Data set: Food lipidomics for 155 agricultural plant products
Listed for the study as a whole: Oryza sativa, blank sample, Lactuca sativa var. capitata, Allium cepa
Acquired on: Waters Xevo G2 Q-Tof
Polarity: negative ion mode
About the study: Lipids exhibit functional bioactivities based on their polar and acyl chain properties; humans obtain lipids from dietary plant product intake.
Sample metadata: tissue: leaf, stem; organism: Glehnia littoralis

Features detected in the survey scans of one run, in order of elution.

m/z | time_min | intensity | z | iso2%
219.847 | 0.08 | 1.6e3 | - | -
219.845 | 0.14 | 1.4e3 | - | -
109.039 | 0.22 | 8.9e2 | - | -
377.086 | 0.23 | 2.1e3 | - | -
609.146 | 0.25 | 9.4e4 | 1 | 8
142.998 | 0.25 | 2.3e4 | - | -
607.132 | 0.25 | 1.5e4 | 1 | -
341.109 | 0.25 | 1.3e4 | - | -
593.151 | 0.25 | 9.8e3 | - | -
461.073 | 0.25 | 7.4e3 | - | -
677.135 | 0.25 | 4.4e3 | - | -
329.088 | 0.25 | 3.7e3 | - | -
255.027 | 0.25 | 3.7e3 | - | -
129.020 | 0.25 | 3.5e3 | - | -
359.133 | 0.25 | 1.8e3 | - | -
115.004 | 0.25 | 1.5e3 | - | -
379.078 | 0.25 | 1.4e3 | - | -
158.977 | 0.25 | 1.4e3 | - | -
173.009 | 0.28 | 3.6e4 | 1 | -
463.089 | 0.28 | 3.5e4 | 1 | 8
112.987 | 0.28 | 1.0e4 | - | -
433.208 | 0.28 | 6.2e3 | - | -
453.140 | 0.28 | 6.0e3 | 1 | -
643.204 | 0.28 | 5.9e3 | - | -
659.198 | 0.28 | 5.2e3 | 1 | -
219.050 | 0.28 | 4.3e3 | - | -
111.009 | 0.28 | 2.0e3 | - | -
479.155 | 0.28 | 1.1e3 | - | -
574.163 | 0.28 | 9.4e2 | - | -
353.087 | 0.32 | 2.4e3 | 1 | -
161.023 | 0.32 | 1.8e3 | - | -
191.021 | 0.32 | 1.1e3 | - | -
927.178 | 0.32 | 1.0e3 | - | -
301.036 | 0.34 | 2.8e3 | - | -
176.844 | 0.34 | 2.6e3 | - | -
1219.295 | 0.34 | 2.0e3 | - | -
1073.245 | 0.34 | 2.0e3 | 1 | -
100.933 | 0.34 | 1.8e3 | - | -
191.056 | 0.34 | 1.5e3 | - | -
493.232 | 0.34 | 1.2e3 | - | -
178.841 | 0.36 | 3.9e3 | - | -
245.083 | 0.36 | 1.6e3 | - | -
190.928 | 0.41 | 1.1e3 | - | -
134.866 | 0.41 | 1.0e3 | - | -
102.949 | 0.41 | 9.6e2 | - | -
206.971 | 0.41 | 9.6e2 | - | -
180.923 | 0.41 | 9.1e2 | - | -
210.951 | 0.42 | 9.1e2 | - | -
229.087 | 0.45 | 3.9e3 | - | -
723.167 | 0.46 | 9.8e2 | - | -
610.143 | 0.48 | 1.2e3 | - | -
100.934 | 0.52 | 1.1e3 | - | -
463.087 | 0.52 | 1.6e3 | - | -
610.153 | 0.52 | 1.3e3 | - | -
180.841 | 0.54 | 1.7e3 | - | -
219.846 | 0.56 | 2.5e3 | - | -
257.817 | 0.56 | 1.1e3 | - | -
221.843 | 0.58 | 1.7e3 | - | -
180.838 | 0.59 | 1.4e3 | - | -
255.823 | 0.60 | 1.3e3 | - | -
257.820 | 0.60 | 9.1e2 | - | -
195.812 | 0.67 | 1.1e3 | - | -
195.810 | 0.72 | 9.7e2 | - | -
609.148 | 0.75 | 9.2e2 | - | -
195.812 | 0.80 | 1.1e3 | - | -
176.845 | 0.80 | 1.4e3 | - | -
219.845 | 0.88 | 1.8e3 | - | -
221.843 | 0.88 | 1.2e3 | - | -
180.838 | 0.91 | 9.7e2 | - | -
197.809 | 0.92 | 1.1e3 | - | -
257.820 | 0.93 | 1.1e3 | - | -
221.842 | 0.94 | 1.1e3 | - | -
180.840 | 0.96 | 1.2e3 | - | -
219.846 | 0.98 | 1.6e3 | - | -
195.812 | 0.99 | 9.7e2 | - | -
176.844 | 1.14 | 1.7e3 | - | -
100.933 | 1.14 | 1.6e3 | - | -
255.822 | 1.16 | 8.8e2 | - | -
180.839 | 1.17 | 1.4e3 | - | -
422.009 | 1.18 | 1.1e3 | - | -
420.015 | 1.18 | 1.3e3 | - | -
221.842 | 1.18 | 1.3e3 | - | -
219.846 | 1.22 | 2.0e3 | - | -
255.821 | 1.23 | 1.2e3 | - | -
221.840 | 1.25 | 1.4e3 | - | -
195.815 | 1.30 | 8.9e2 | - | -
221.844 | 1.32 | 1.3e3 | - | -
197.807 | 1.35 | 1.3e3 | - | -
180.842 | 1.39 | 1.0e3 | - | -
180.838 | 1.40 | 1.1e3 | - | -
180.840 | 1.47 | 1.5e3 | - | -
195.812 | 1.51 | 1.0e3 | - | -
666.069 | 1.51 | 9.9e2 | - | -
100.935 | 1.53 | 9.6e2 | - | -
176.841 | 1.54 | 1.3e3 | - | -
197.808 | 1.55 | 1.0e3 | - | -
221.841 | 1.57 | 1.2e3 | - | -
667.065 | 1.60 | 1.2e3 | - | -
195.812 | 1.60 | 1.0e3 | - | -
261.893 | 1.62 | 9.2e2 | - | -
